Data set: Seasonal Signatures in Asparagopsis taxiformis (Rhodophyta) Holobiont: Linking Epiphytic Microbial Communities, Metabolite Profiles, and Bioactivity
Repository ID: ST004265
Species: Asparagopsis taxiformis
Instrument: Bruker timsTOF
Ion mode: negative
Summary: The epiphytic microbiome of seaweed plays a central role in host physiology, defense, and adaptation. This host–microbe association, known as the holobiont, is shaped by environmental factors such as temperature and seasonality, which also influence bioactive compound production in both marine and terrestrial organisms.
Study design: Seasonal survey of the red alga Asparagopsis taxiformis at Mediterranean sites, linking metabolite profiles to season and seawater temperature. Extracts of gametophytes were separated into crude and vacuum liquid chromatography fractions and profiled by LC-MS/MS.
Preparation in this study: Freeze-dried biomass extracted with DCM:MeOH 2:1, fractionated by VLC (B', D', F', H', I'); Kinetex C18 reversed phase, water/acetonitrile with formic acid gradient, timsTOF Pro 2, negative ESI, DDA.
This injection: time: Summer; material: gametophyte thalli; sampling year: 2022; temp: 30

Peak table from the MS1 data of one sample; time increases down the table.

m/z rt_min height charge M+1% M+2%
779.5157 11.08 1.7e3 - - -
237.0991 11.08 1.5e3 - - -
673.5084 11.11 4.0e3 - - -
279.8131 11.11 3.1e3 - - -
591.4303 11.11 1.9e3 - - -
702.3054 11.11 1.6e3 - - -
692.2643 11.13 3.7e3 - - -
781.5116 11.13 2.2e3 - - -
118.9268 11.13 2.2e3 - - -
174.8413 11.13 1.5e3 - - -
815.5894 11.15 3.5e3 1 58 -
611.4686 11.15 3.4e3 - - -
791.5443 11.15 2.0e3 - - -
792.5479 11.15 1.9e3 1 67 -
334.7260 11.15 1.9e3 - - -
332.7284 11.15 1.8e3 - - -
236.1058 11.15 1.3e3 - - -
365.2651 11.15 1.2e3 - - -
130.9443 11.18 2.6e3 - - -
425.3634 11.18 1.6e3 - - -
824.4907 11.18 1.6e3 - - -
609.4532 11.20 4.1e3 - - -
302.9883 11.20 2.7e3 - - -
552.5006 11.20 1.7e3 - - -
873.3411 11.20 1.6e3 - - -
228.8332 11.20 1.4e3 - - -
773.5547 11.22 3.9e3 - - -
616.4804 11.22 2.6e3 - - -
769.4861 11.22 1.8e3 - - -
254.9871 11.22 1.8e3 - - -
411.3845 11.24 3.5e3 - - -
589.4697 11.24 2.6e3 - - -
138.9402 11.28 1.4e3 - - -
460.3439 11.31 3.4e3 - - -
140.9383 11.33 1.3e3 - - -
680.3182 11.38 2.5e3 - - -
496.2823 11.40 4.1e3 - - -
391.0215 11.40 3.5e3 - - -
298.2392 11.40 3.3e3 - - -
405.0369 11.40 2.9e3 - - -
